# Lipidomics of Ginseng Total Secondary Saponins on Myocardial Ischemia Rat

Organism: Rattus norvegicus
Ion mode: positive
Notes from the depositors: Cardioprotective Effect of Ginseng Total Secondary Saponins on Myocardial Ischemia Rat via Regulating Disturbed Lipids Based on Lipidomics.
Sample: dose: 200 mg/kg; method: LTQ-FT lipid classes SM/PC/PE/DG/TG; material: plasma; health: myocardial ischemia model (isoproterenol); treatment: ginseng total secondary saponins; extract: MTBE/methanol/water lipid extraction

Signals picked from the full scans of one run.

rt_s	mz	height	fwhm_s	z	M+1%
923	906.259	6.0e5	7	1	71
923	951.821	7.6e4	10	-	-
924	403.233	9.1e4	24	-	-
925	957.271	3.4e5	6	1	62
925	834.755	6.8e4	10	1	77
925	798.588	3.2e4	8	-	-
927	860.770	7.7e4	7	1	72
929	903.741	5.3e4	8	-	-
930	898.786	1.3e6	8	1	57
930	924.801	9.2e5	12	1	67
930	929.757	3.7e4	14	-	-
930	810.535	2.4e4	7	-	-
934	904.745	3.4e4	8	-	-
935	793.598	3.2e4	5	-	-
937	810.601	2.8e4	12	-	-
938	950.817	1.3e5	11	-	-
940	697.541	7.3e4	49	-	-
941	420.259	7.3e4	7	-	-
941	810.626	6.4e4	5	-	-
941	758.571	3.6e4	5	-	-
942	822.755	5.4e4	4	-	-
943	879.740	7.1e4	8	1	74
943	815.581	4.7e4	17	-	-
944	874.785	3.5e6	8	1	60
944	848.770	8.2e5	8	1	64
944	900.801	7.2e5	7	1	61
944	437.392	6.6e4	9	-	-
955	403.233	1.1e5	16	-	-
955	953.837	3.6e4	9	-	-
955	420.259	6.8e4	10	-	-
957	952.833	4.7e4	15	-	-
957	680.480	1.8e4	16	-	-
958	810.754	4.6e4	7	-	-
959	862.785	1.1e5	10	1	65
959	836.770	6.1e4	11	-	-
960	888.802	7.8e4	10	1	69
960	902.808	5.7e4	7	-	-
960	459.322	2.8e4	8	-	-
960	810.536	2.0e4	18	-	-
961	926.817	2.7e5	16	1	66
962	914.817	2.1e4	14	-	-
963	793.599	2.3e4	11	-	-
965	588.409	2.0e4	6	-	-
966	421.263	1.5e4	5	-	-
968	934.858	3.7e4	8	1	91
968	786.601	2.9e4	15	-	-
968	471.270	2.2e4	6	-	-
968	872.770	1.9e4	10	-	-
974	922.861	2.7e4	5	-	-
974	908.843	1.5e4	4	-	-
975	1031.290	2.2e5	9	1	87
975	442.389	2.6e4	21	-	-
975	850.786	5.1e5	9	1	54
975	982.276	1.7e5	9	1	57
975	824.770	1.2e5	10	1	58
975	928.833	9.2e4	11	1	64
975	897.731	4.0e4	9	-	-
975	907.772	3.9e4	6	-	-
975	815.581	3.8e4	23	-	-
976	876.801	1.9e6	9	1	60
976	877.767	3.7e4	6	-	-
976	902.777	3.1e4	5	-	-
976	855.742	2.7e4	7	-	-
977	881.757	1.0e5	11	1	77
978	902.817	6.0e5	11	1	65
978	980.278	2.4e5	8	1	85
978	1035.286	5.3e4	10	-	-
978	438.400	4.0e4	7	-	-
978	876.842	2.2e4	6	-	-
979	798.588	3.1e4	6	-	-
988	799.591	2.2e4	10	-	-
988	588.410	1.9e4	13	-	-
990	922.859	2.9e4	5	-	-
991	834.600	1.4e4	13	-	-
992	954.848	2.4e4	16	1	78
993	936.874	9.6e4	8	1	73
993	838.786	5.6e4	10	1	64
994	864.802	7.7e4	9	1	59
995	890.817	7.3e4	13	1	62
995	916.833	2.2e4	17	1	77
995	413.267	1.4e4	7	-	-
996	703.500	1.6e4	15	-	-
1006	1079.946	2.7e4	7	-	-
1006	759.573	1.8e4	20	-	-
1006	912.875	1.6e4	10	-	-
1007	806.569	1.5e4	5	-	-
1011	936.874	8.0e4	11	1	70
1011	909.788	2.3e4	9	-	-
1011	471.270	2.2e4	11	-	-
1013	930.848	7.2e4	14	-	-
1014	878.817	3.5e5	10	1	62
1014	904.833	2.6e5	10	1	82
1014	931.852	7.0e4	10	1	26
1014	420.259	3.2e4	15	-	-
1014	815.581	3.0e4	10	-	-
1014	442.390	2.0e4	7	-	-
1014	459.322	2.0e4	9	-	-
1015	852.801	1.4e5	10	1	72
1016	956.865	2.4e4	10	-	-
1017	883.772	2.3e4	11	-	-
